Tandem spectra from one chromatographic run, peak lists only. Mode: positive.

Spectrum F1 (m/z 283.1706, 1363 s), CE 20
strong (>30%): 41.0379 45.0317 46.0366 55.0527 57.0329 57.0698 114.0911 136.9444 201.9417 203.4258 247.2381
medium (5-30%): 43.0536 71.0830 145.0423

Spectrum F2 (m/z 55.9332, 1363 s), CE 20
strong (>30%): 55.9335
medium (5-30%): 48.5757 52.4626

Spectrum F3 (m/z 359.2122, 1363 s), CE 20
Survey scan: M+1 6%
strong (>30%): 282.9890 359.2098
medium (5-30%): 51.0795 137.8194 200.9897 253.9159 276.1621 291.7846 310.9582 322.0785 334.0803 341.1963 346.7669

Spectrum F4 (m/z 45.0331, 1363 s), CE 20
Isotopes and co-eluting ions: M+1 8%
strong (>30%): 45.2339

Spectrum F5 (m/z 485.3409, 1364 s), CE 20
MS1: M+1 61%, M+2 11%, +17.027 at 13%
strong (>30%): 45.0352 46.0363 71.0844 122.0670 359.2010 365.8961 366.7476 405.9370
medium (5-30%): 116.9745 122.0152 194.8297 280.0649 366.8615 381.3310

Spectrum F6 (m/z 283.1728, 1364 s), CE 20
strong (>30%): 45.0328 55.0528 69.0688
medium (5-30%): 55.0169 57.0722 71.0857 73.0274 74.0288 74.9510 81.0662 163.1470 233.0025
weak (<5%): 43.7328 47.2430

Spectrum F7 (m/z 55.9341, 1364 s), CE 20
strong (>30%): 55.9331

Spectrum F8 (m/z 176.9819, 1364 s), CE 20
strong (>30%): 55.9345 56.9654 72.9841 74.9524
medium (5-30%): 64.2827 69.9706 73.6004 73.9785 74.6098 75.9188 76.4290 77.1369 95.5719 100.2371

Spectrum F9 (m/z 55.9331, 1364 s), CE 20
strong (>30%): 55.9326
weak (<5%): 43.3201 48.4268

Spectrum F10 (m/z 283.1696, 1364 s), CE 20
strong (>30%): 45.0338 46.0636 57.0689 71.0834
medium (5-30%): 41.0387 43.0587 44.0565 55.0555 83.0824 89.0571 107.0865 137.1304 176.4400 224.0852

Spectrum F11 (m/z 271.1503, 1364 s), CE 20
strong (>30%): 55.9335 62.0590 141.9551 150.9334 168.9431 245.9519 254.2448 255.2438
medium (5-30%): 40.9363 55.0436 103.0768 131.0092 134.9414 201.1076

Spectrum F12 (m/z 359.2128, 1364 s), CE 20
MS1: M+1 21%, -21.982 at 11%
strong (>30%): 57.0688 173.1510 183.1696 283.9551 299.0110 359.2134
medium (5-30%): 56.0451 75.0312 84.0982 101.0902 136.0501 136.1638 143.9644 246.9547

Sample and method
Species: Homo sapiens
Acquired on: Bruker TIMS tof MS
Extract: untreated raw urine
Material: urine
Sample: chromatography: Reversed phase; Bruker Intensity Solo 1.8 C18-2 (2.1 × 100 mm 1.8 μm 90 Å); factor: Metabolite peak Area; sample source: Urine
Project: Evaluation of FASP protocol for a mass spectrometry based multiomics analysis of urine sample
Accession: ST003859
